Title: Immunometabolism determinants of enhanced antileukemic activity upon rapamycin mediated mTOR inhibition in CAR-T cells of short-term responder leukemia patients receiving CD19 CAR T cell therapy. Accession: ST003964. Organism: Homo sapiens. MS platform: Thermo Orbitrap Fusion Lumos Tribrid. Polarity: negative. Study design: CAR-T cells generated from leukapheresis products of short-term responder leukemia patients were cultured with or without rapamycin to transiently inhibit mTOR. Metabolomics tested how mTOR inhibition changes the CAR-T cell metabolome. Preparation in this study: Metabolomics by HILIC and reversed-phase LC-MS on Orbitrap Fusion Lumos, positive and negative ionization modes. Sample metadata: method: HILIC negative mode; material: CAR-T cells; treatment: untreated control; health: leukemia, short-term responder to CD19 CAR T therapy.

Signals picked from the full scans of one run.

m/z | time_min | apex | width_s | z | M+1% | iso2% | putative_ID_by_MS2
196.8948 | 12.42 | 7.8e5 | 18 | - | - | - |
96.9696 | 12.43 | 5.9e7 | 6 | 1 | 0 | 1 |
176.9360 | 12.43 | 1.4e7 | 15 | - | - | - |
292.9235 | 12.43 | 7.9e6 | 15 | 1 | 1 | 3 |
78.9591 | 12.44 | 2.6e7 | 5 | 1 | 0 | 1 |
78.9591 | 12.46 | 2.6e7 | 3 | 1 | 0 | 1 |
96.9696 | 12.52 | 5.3e7 | 8 | - | - | - |
414.8462 | 12.54 | 1.3e6 | 14 | - | - | - |
78.9591 | 12.58 | 1.9e7 | 5 | - | - | - |
314.9056 | 12.60 | 1.6e6 | 18 | - | - | - |
334.8799 | 12.60 | 1.3e6 | 15 | 1 | 4 | - |
412.8826 | 12.60 | 9.4e5 | 22 | - | - | - |
132.0303 | 12.60 | 8.3e5 | 12 | 1 | 5 | - | C4H7NO4 [M-H]-
168.9908 | 12.60 | 6.8e5 | 6 | 1 | 4 | - |
198.9178 | 12.60 | 6.4e5 | 30 | - | - | - |
96.9696 | 12.63 | 2.8e7 | 9 | - | - | - | H2O4P-
78.9591 | 12.63 | 1.2e7 | 3 | - | - | - |
322.0447 | 12.64 | 7.8e5 | 8 | 1 | 11 | 2 |
362.0509 | 12.66 | 2.0e6 | 6 | 1 | 10 | 2 |
119.0350 | 12.67 | 9.4e5 | 17 | - | - | - |
254.9134 | 12.68 | 1.9e6 | 16 | - | - | - |
216.9285 | 12.69 | 1.6e6 | 24 | - | - | - |
111.0089 | 12.69 | 1.4e6 | 48 | - | - | - | C5H3O3-
558.0648 | 12.69 | 7.5e5 | 4 | 1 | 18 | 4 | C15H22N5O14P2-
78.9591 | 12.70 | 1.1e7 | 5 | - | - | - |
141.0170 | 12.72 | 3.7e6 | 142 | - | - | - | C4H6NaO4-
78.9591 | 12.74 | 7.6e6 | 3 | - | - | - |
606.0754 | 12.76 | 1.7e6 | 4 | 1 | 20 | 5 |
333.0595 | 12.76 | 1.4e6 | 5 | 1 | 9 | 2 | C9H18O11P-
96.9694 | 12.78 | 1.4e7 | 8 | - | - | - | H2O4P-
78.9592 | 12.82 | 5.4e6 | 2 | - | - | - |
96.9607 | 12.82 | 3.2e6 | 4 | - | - | - |
173.1045 | 12.82 | 1.5e6 | 10 | 1 | 6 | - | C6H13N4O2-
174.9470 | 12.82 | 1.0e6 | 18 | - | - | - |
78.9591 | 12.84 | 5.8e6 | 3 | - | - | - |
96.9606 | 12.89 | 2.6e7 | 5 | 1 | 0 | 5 |
194.9277 | 12.89 | 4.6e6 | 3 | - | - | - |
194.9370 | 12.89 | 1.7e6 | 6 | - | - | - |
216.9190 | 12.89 | 6.1e5 | 5 | - | - | - |
565.0483 | 12.90 | 1.2e6 | 4 | 1 | 16 | 5 | Uridine diphosphate glucose, C15H24N2O17P2 [M-H]-
96.9694 | 12.99 | 8.3e6 | 15 | - | - | - | H2O4P-
78.9591 | 13.00 | 3.9e6 | 4 | - | - | - |
78.9591 | 13.02 | 3.8e6 | 3 | - | - | - |
174.9470 | 13.04 | 9.9e5 | 30 | - | - | - |
78.9591 | 13.08 | 3.2e6 | 2 | - | - | - |
96.9697 | 13.15 | 6.7e6 | 4 | - | - | - |
78.9591 | 13.19 | 3.2e6 | 11 | - | - | - |
96.9696 | 13.26 | 6.3e6 | 8 | - | - | - |
133.0143 | 13.27 | 2.4e6 | 45 | - | - | - | Malic acid, C4H6O5 [M-H]-
96.9697 | 13.33 | 5.3e6 | 3 | - | - | - |
78.9591 | 13.36 | 2.4e6 | 15 | - | - | - |
96.9696 | 13.37 | 5.0e6 | 7 | - | - | - |
89.0245 | 13.48 | 1.2e6 | 3 | - | - | - | C3H5O3-
96.9696 | 13.49 | 3.9e6 | 5 | - | - | - |
155.0018 | 13.50 | 6.6e5 | 28 | - | - | - |
201.0255 | 13.51 | 1.6e6 | 31 | - | - | - |
89.0246 | 13.51 | 1.2e6 | 2 | - | - | - | C3H5O3-
89.0245 | 13.55 | 1.1e6 | 3 | - | - | - | C3H5O3-
172.9579 | 13.55 | 6.8e5 | 111 | - | - | - |
78.9591 | 13.58 | 1.4e6 | 2 | - | - | - |
155.0018 | 13.59 | 6.6e5 | 8 | - | - | - |
96.9696 | 13.60 | 3.4e6 | 6 | - | - | - |
155.0018 | 13.65 | 6.6e5 | 3 | - | - | - |
96.9697 | 13.67 | 3.0e6 | 15 | - | - | - |
89.0244 | 13.67 | 1.3e6 | 9 | - | - | - | C3H5O3-
78.9591 | 13.69 | 1.3e6 | 31 | - | - | - |
155.0018 | 13.71 | 6.6e5 | 12 | - | - | - |
112.9857 | 13.81 | 2.1e6 | 80 | - | - | - | C2F3O2-
96.9697 | 13.89 | 2.6e6 | 4 | - | - | - |
89.0246 | 13.89 | 1.3e6 | 4 | - | - | - | C3H5O3-
155.0018 | 13.95 | 6.2e5 | 16 | - | - | - |
96.9696 | 13.96 | 2.4e6 | 7 | - | - | - |
217.0030 | 14.00 | 2.8e6 | 113 | - | - | - |
96.9696 | 14.05 | 2.2e6 | 8 | - | - | - |
232.9755 | 14.08 | 2.6e6 | 92 | - | - | - |
78.9591 | 14.19 | 7.7e5 | 3 | - | - | - |
155.0018 | 14.21 | 5.8e5 | 25 | - | - | - |
96.9696 | 14.51 | 1.8e6 | 9 | - | - | - |
96.9696 | 14.76 | 1.6e6 | 8 | - | - | - |
96.9696 | 14.87 | 1.5e6 | 3 | - | - | - |
96.9697 | 14.94 | 1.5e6 | 5 | - | - | - |
155.0018 | 14.94 | 5.9e5 | 25 | - | - | - |
112.9856 | 14.97 | 2.5e6 | 66 | - | - | - | C2F3O2-
73.0295 | 14.97 | 6.8e5 | 160 | - | - | - |
283.2642 | 14.97 | 6.4e5 | 21 | 1 | 20 | - |
119.0350 | 14.98 | 6.8e5 | 90 | - | - | - |
89.0244 | 14.99 | 1.6e6 | 6 | - | - | - | C3H5O3-
75.0088 | 15.04 | 1.3e6 | 13 | 1 | 2 | - |
83.0251 | 15.10 | 2.2e6 | 2 | - | - | - | C3H3N2O-
98.0248 | 15.11 | 2.0e6 | 11 | 1 | 5 | - | C4H4NO2-
83.0251 | 15.13 | 2.4e6 | 5 | - | - | - | C3H3N2O-
141.0170 | 15.16 | 9.7e5 | 10 | - | - | - |
98.0249 | 15.20 | 1.4e6 | 2 | - | - | - | C4H4NO2-
109.0407 | 15.23 | 1.1e6 | 16 | - | - | - | C5H5N2O-
191.0197 | 15.25 | 1.8e6 | 12 | 1 | 6 | - | Citric acid, C6H8O7 [M-H]-
106.0411 | 15.27 | 5.3e6 | 3 | 1 | 7 | 1 | C5H4N3-
96.9697 | 15.27 | 1.7e6 | 3 | - | - | - |
106.0411 | 15.29 | 7.1e6 | 5 | 1 | 5 | 1 | C5H4N3-
83.0251 | 15.29 | 4.5e6 | 5 | 1 | 4 | - | C3H3N2O-
109.0407 | 15.29 | 2.5e6 | 4 | 1 | 5 | 1 | C5H5N2O-
91.0302 | 15.29 | 1.4e6 | 4 | 1 | 5 | 2 | C5H3N2-
95.0251 | 15.29 | 8.5e5 | 6 | 1 | 4 | 2 | C4H3N2O-
92.0254 | 15.29 | 8.1e5 | 5 | 1 | 4 | 22 |
122.0359 | 15.29 | 7.7e5 | 4 | 1 | 6 | - |
107.0251 | 15.29 | 7.3e5 | 4 | 1 | 5 | 3 | C5H3N2O-
97.0407 | 15.29 | 6.8e5 | 5 | 1 | 4 | - |
82.0298 | 15.29 | 6.3e5 | 5 | 1 | 4 | 27 | C4H4NO-
148.0516 | 15.29 | 6.3e5 | 5 | 1 | 7 | - | C7H6N3O-
136.0516 | 15.29 | 6.1e5 | 4 | 1 | 6 | - | C6H6N3O-
96.9696 | 15.30 | 2.0e6 | 4 | - | - | - |
141.0169 | 15.34 | 1.3e6 | 5 | 1 | 5 | - |
232.9753 | 15.34 | 1.2e6 | 4 | 1 | 6 | 12 |
217.0029 | 15.34 | 1.2e6 | 4 | 1 | 6 | - |
78.9591 | 15.34 | 9.5e5 | 18 | - | - | - |
283.2642 | 15.34 | 8.8e5 | 4 | 1 | 19 | - |
195.0448 | 15.34 | 7.8e5 | 12 | 1 | 6 | - |
255.2329 | 15.34 | 6.4e5 | 4 | 1 | 17 | - |
